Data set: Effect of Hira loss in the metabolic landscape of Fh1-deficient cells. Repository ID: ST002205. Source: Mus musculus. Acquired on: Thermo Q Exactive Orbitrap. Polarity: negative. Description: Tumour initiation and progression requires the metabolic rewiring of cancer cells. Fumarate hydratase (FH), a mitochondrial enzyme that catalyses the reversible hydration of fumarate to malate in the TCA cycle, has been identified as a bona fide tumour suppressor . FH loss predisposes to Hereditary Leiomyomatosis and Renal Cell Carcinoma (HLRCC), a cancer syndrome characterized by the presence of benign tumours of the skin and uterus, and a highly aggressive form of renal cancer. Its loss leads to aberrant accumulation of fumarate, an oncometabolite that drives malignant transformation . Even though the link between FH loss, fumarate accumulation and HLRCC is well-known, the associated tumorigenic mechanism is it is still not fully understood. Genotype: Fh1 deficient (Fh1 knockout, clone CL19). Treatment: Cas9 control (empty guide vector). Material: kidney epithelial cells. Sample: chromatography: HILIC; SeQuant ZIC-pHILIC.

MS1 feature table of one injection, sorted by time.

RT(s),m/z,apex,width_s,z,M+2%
213,342.087,9.9e4,8,-,-
213,261.114,9.6e4,24,-,-
213,231.088,8.3e4,13,-,-
215,125.900,1.2e5,7,-,-
215,140.011,8.8e4,15,-,-
215,317.018,8.4e4,9,-,-
215,264.109,7.6e4,7,-,-
215,510.247,7.5e4,17,-,-
215,223.040,6.9e4,8,-,-
216,91.040,4.6e5,50,-,-
216,245.078,6.8e4,9,-,-
217,158.959,1.3e5,9,-,-
217,412.074,7.0e4,7,-,-
218,320.012,9.0e4,8,-,-
218,166.062,9.0e4,13,-,-
218,184.109,7.8e4,28,-,-
218,178.072,6.9e4,20,-,-
219,116.929,1.9e5,19,-,-
219,250.037,9.6e4,21,-,-
219,166.047,7.7e4,19,-,-
219,153.072,7.0e4,13,-,-
220,268.947,2.8e5,8,-,-
220,167.054,8.5e4,6,-,-
220,328.046,7.0e4,9,-,-
222,156.989,1.5e5,10,-,-
222,346.924,1.0e5,8,-,-
223,226.084,9.3e4,14,-,-
223,219.187,9.1e4,7,-,-
223,166.062,8.8e4,9,-,-
224,235.040,1.2e5,12,-,-
224,260.105,6.6e4,10,-,-
225,222.765,9.4e4,27,-,-
226,167.054,1.1e5,29,-,-
226,356.172,8.6e4,13,-,-
226,185.119,6.6e4,15,-,-
227,159.078,6.9e4,10,-,-
228,146.966,8.7e5,8,-,-
228,235.954,7.7e5,15,-,-
228,273.077,3.3e5,9,-,-
228,313.932,3.2e5,15,-,-
